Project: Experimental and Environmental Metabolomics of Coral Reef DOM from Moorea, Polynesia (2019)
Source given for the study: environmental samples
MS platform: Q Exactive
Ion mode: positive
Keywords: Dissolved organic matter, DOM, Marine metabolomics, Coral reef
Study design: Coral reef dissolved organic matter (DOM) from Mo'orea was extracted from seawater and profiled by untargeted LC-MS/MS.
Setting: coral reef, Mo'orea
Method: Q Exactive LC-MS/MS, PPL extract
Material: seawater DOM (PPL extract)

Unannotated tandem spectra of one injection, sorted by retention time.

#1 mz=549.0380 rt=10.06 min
mz,intensity
549.039,999
95.086,109
85.065,100
121.101,80
109.065,78
149.096,76
153.091,74
93.070,71
99.044,64
123.081,64
95.049,62
137.097,56
119.086,55
109.101,55
81.070,55
107.086,53
155.106,52
151.075,50
